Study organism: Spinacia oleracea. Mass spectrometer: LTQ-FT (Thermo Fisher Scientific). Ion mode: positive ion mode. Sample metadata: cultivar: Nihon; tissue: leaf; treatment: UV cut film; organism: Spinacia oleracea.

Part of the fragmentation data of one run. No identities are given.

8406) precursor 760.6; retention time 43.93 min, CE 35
**Big peaks, > 50 %** 478.4	496.6	504.3
**Mid-size peaks, 10–50 %** 445.6	540.2	576.9	577.6	618.3
**Small peaks, ≤ 10 %** 522.4	619.4	648.5

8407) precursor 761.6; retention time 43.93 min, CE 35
**Big peaks, > 50 %** 478.2	504.5
**Mid-size peaks, 10–50 %** 347.7	473.2	476.2	497.3	505.3	506.3	524.5	525.3	663.5
**Small peaks, ≤ 10 %** 420.2	479.2	522.3

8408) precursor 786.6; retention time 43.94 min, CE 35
**Big peaks, > 50 %** 504.5	522.4
**Mid-size peaks, 10–50 %** 462.3	478.3	503.6	603.5	645.5	688.8	727.6	728.5	742.8
**Small peaks, ≤ 10 %** 253.0	505.6	529.8	601.7	768.3

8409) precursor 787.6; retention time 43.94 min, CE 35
**Big peaks, > 50 %** 504.3	522.4
**Mid-size peaks, 10–50 %** 603.3	643.3
**Small peaks, ≤ 10 %** 259.2	289.3	445.0	478.2	505.5	523.5	604.3	769.9

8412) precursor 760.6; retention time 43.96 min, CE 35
**Big peaks, > 50 %** 478.3	496.3	504.4
**Mid-size peaks, 10–50 %** 476.2	503.2	532.4
**Small peaks, ≤ 10 %** 497.4	524.4	577.1

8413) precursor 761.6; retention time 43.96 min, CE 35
**Big peaks, > 50 %** 476.2	478.3	496.3	497.1	504.3
**Mid-size peaks, 10–50 %** 293.3	445.3	479.2	483.2	505.5	523.6	532.3	577.6	578.4	623.6	746.4
**Small peaks, ≤ 10 %** 292.3	468.1

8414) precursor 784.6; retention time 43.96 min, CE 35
**Big peaks, > 50 %** 504.5	522.3
**Mid-size peaks, 10–50 %** 554.5	760.2
**Small peaks, ≤ 10 %** 284.0	338.4	445.4	449.2	503.8	520.9	601.6	645.4	688.5	767.9

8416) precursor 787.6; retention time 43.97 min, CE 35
**Big peaks, > 50 %** 504.4
**Mid-size peaks, 10–50 %** 505.6	522.3	523.4	564.3
**Small peaks, ≤ 10 %** 258.1	401.2	478.6	507.5	565.1	602.6	604.6	615.5	744.4

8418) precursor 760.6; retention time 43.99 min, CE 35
**Big peaks, > 50 %** 496.4	504.2
**Mid-size peaks, 10–50 %** 478.3	494.2	522.3	575.5	577.5	619.5	649.7
**Small peaks, ≤ 10 %** 245.2	476.6	497.4	506.4	524.5	618.4

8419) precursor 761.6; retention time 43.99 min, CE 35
**Big peaks, > 50 %** 496.2	504.5	505.5
**Mid-size peaks, 10–50 %** 361.5	445.9	478.4	479.3	497.5	524.3	525.5	527.4	617.4	663.5
**Small peaks, ≤ 10 %** 476.5	506.6	576.3	646.1

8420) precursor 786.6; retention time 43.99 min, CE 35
**Big peaks, > 50 %** 504.4
**Mid-size peaks, 10–50 %** 522.4	603.9	644.3
**Small peaks, ≤ 10 %** 506.6	524.4	601.2	645.0	645.7	726.2

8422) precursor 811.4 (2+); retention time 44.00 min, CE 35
**Big peaks, > 50 %** 736.5
**Mid-size peaks, 10–50 %** 666.1	679.7	680.4	722.6	737.4	788.1	1164.4	1165.4	1221.5
**Small peaks, ≤ 10 %** 308.2	666.9	723.4	727.6	788.9	793.5	994.3	995.4	1065.4	1066.4	1166.5	1222.5

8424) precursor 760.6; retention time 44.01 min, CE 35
**Big peaks, > 50 %** 478.3	504.4
**Mid-size peaks, 10–50 %** 419.1	496.4	522.2	524.1	577.3	618.5	619.7	732.2	742.5
**Small peaks, ≤ 10 %** 314.2	506.2	575.7	605.3

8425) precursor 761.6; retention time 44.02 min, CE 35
**Big peaks, > 50 %** 504.2	505.4
**Mid-size peaks, 10–50 %** 367.1	385.1	478.5	479.4	523.4	525.2	577.5
**Small peaks, ≤ 10 %** 281.0	476.4	497.1	506.7

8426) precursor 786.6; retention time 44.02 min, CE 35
**Big peaks, > 50 %** 504.4
**Mid-size peaks, 10–50 %** 522.2	601.5
**Small peaks, ≤ 10 %** 290.4	388.3	479.7	494.3	542.5	603.4	623.4	643.2	695.6	706.8	726.6	732.6	740.3

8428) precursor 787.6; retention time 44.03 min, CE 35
**Big peaks, > 50 %** 504.4	505.4	522.4
**Mid-size peaks, 10–50 %** 523.2	531.9	553.8	751.6
**Small peaks, ≤ 10 %** 367.3	445.4	502.5	506.6	604.0	769.3

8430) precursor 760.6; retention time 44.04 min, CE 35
**Big peaks, > 50 %** 478.3	504.3
**Mid-size peaks, 10–50 %** 476.5	496.6	524.4	577.3	619.4
**Small peaks, ≤ 10 %** 495.6	503.1	506.7	520.3	522.5	575.4	618.1	714.7	741.9

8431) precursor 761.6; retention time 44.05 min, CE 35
**Big peaks, > 50 %** 496.3	504.3
**Mid-size peaks, 10–50 %** 337.6	476.8	478.2	479.2	497.3	505.4	525.4	578.6
**Small peaks, ≤ 10 %** 293.2	577.6	663.6

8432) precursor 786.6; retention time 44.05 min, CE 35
**Big peaks, > 50 %** 504.3
**Mid-size peaks, 10–50 %** 522.4	603.6	644.1	768.2
**Small peaks, ≤ 10 %** 241.0	262.5	309.8	405.1	426.3	445.5	505.4	601.3	627.5	645.4	688.1	727.3	745.9	767.1

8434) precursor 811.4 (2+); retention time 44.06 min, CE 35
**Big peaks, > 50 %** 680.0	736.5
**Mid-size peaks, 10–50 %** 666.0	680.9	722.6	737.4	788.1	1065.4	1164.4	1165.5	1221.5
**Small peaks, ≤ 10 %** 308.3	666.9	723.6	727.6	788.8	793.4	994.4	1066.4	1166.5	1222.5

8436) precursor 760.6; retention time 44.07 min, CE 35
**Big peaks, > 50 %** 478.4	496.6	504.3
**Mid-size peaks, 10–50 %** 506.3	522.6	577.4	619.7
**Small peaks, ≤ 10 %** 476.5	480.1	532.5

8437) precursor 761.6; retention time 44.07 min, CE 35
**Big peaks, > 50 %** 504.3	505.4
**Mid-size peaks, 10–50 %** 431.2	461.3	478.3	479.8	496.0	497.4	522.3	578.1	651.5	663.8
**Small peaks, ≤ 10 %** 681.4

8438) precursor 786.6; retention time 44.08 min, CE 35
**Big peaks, > 50 %** 504.4
**Mid-size peaks, 10–50 %** 522.3	601.1	645.8	764.3
**Small peaks, ≤ 10 %** 368.3	445.2	476.5	478.5	505.5	554.3	743.3	750.6

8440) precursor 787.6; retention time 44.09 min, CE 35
**Big peaks, > 50 %** 504.4	522.3
**Mid-size peaks, 10–50 %** 445.5	505.5	523.5	603.6	653.6	695.5
**Small peaks, ≤ 10 %** 487.7	545.8	645.6	673.2	713.9	760.4

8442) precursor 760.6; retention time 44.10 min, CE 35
**Big peaks, > 50 %** 478.4	496.4	504.1	577.5
**Mid-size peaks, 10–50 %** 506.5	522.5	524.4
**Small peaks, ≤ 10 %** 575.3

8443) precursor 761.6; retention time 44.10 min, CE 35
**Big peaks, > 50 %** 478.5	496.4	504.5	505.5
**Mid-size peaks, 10–50 %** 456.2	476.6	497.2	522.2	523.1	524.2	525.4	535.5	577.4	578.5
**Small peaks, ≤ 10 %** 303.4	419.4	420.5	507.4	620.7	735.2

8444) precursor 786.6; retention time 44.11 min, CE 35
**Big peaks, > 50 %** 504.2
**Mid-size peaks, 10–50 %** 445.2	476.5	506.5	522.4	601.5	631.4	644.4	743.5
**Small peaks, ≤ 10 %** 387.6	521.1	645.4	648.4	686.6	768.8

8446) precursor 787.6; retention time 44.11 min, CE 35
**Big peaks, > 50 %** 504.5	522.4
**Mid-size peaks, 10–50 %** 249.2	478.4	505.3	523.4	603.6	604.4	607.5	768.3
**Small peaks, ≤ 10 %** 374.5	446.4	503.4	506.3	531.5	611.2	646.4	712.1	728.3

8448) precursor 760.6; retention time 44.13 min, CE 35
**Big peaks, > 50 %** 496.4	577.4
**Mid-size peaks, 10–50 %** 476.3	478.2	504.4	506.5	590.8	686.7
**Small peaks, ≤ 10 %** 479.5	520.4	522.6	524.7	618.5	685.9

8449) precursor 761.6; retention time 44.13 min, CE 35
**Big peaks, > 50 %** 478.1	479.3	496.4	497.5	505.4	578.5
**Mid-size peaks, 10–50 %** 385.3	421.2	504.5	506.4	523.2	577.1	697.3	733.4

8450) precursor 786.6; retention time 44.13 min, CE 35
**Big peaks, > 50 %** 504.4	522.4
**Mid-size peaks, 10–50 %** 445.3	609.2	646.5
**Small peaks, ≤ 10 %** 309.4	505.4	520.3	603.3	645.2

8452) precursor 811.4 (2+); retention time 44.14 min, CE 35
**Big peaks, > 50 %** 736.5
**Mid-size peaks, 10–50 %** 666.0	679.8	680.5	722.6	737.4	788.4	1164.5	1165.5
**Small peaks, ≤ 10 %** 308.3	667.0	671.5	727.5	780.2	787.8	793.4	794.0	994.3	1065.4	1066.4	1166.5	1221.4	1222.4	1223.5

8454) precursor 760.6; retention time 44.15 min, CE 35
**Big peaks, > 50 %** 478.5	504.3
**Mid-size peaks, 10–50 %** 476.5	496.3	522.3	575.7	577.4	619.6
**Small peaks, ≤ 10 %** 395.2	417.3	447.3	506.2	523.9	618.7

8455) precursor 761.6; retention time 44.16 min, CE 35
**Big peaks, > 50 %** 479.3	504.3	505.4
**Mid-size peaks, 10–50 %** 319.2	327.6	344.3	357.4	478.0	496.5	497.2	506.1	577.5	578.6	620.4	743.3
**Small peaks, ≤ 10 %** 329.5	422.1	481.4	507.2	535.2

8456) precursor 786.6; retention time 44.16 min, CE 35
**Big peaks, > 50 %** 504.4
**Mid-size peaks, 10–50 %** 522.3
**Small peaks, ≤ 10 %** 265.3	445.4	479.7	532.5	601.5	603.5	656.0	688.7	727.4	770.6

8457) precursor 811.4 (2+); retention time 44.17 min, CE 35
**Big peaks, > 50 %** 680.0	736.7
**Mid-size peaks, 10–50 %** 665.7	666.4	680.9	722.6	737.4	788.1	1164.4	1165.5
**Small peaks, ≤ 10 %** 308.2	723.4	727.6	788.9	793.1	793.9	994.4	995.3	1065.4	1066.4	1166.6	1221.4	1222.4

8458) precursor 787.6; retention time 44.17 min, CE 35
**Big peaks, > 50 %** 504.3	522.2
**Mid-size peaks, 10–50 %** 505.4	523.4	603.5
**Small peaks, ≤ 10 %** 333.5	445.3	463.4	532.6	577.1	602.3	685.1	688.2	769.5

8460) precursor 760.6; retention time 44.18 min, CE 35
**Big peaks, > 50 %** 496.2	504.4
**Mid-size peaks, 10–50 %** 478.3	479.6	506.1	521.8	575.2	577.4	619.9	689.5
**Small peaks, ≤ 10 %** 282.1	476.6	726.4

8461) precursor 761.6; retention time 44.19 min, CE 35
**Big peaks, > 50 %** 479.4	504.3
**Mid-size peaks, 10–50 %** 478.4	496.8	497.6	505.5	523.3	524.3	715.3
**Small peaks, ≤ 10 %** 313.6	396.5	476.3	525.3	565.3	577.4	702.3

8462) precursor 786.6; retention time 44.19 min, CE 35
**Big peaks, > 50 %** 504.4	522.3
**Mid-size peaks, 10–50 %** 505.2	601.6	603.3
**Small peaks, ≤ 10 %** 335.2	478.1	498.3	604.1	645.4	726.5
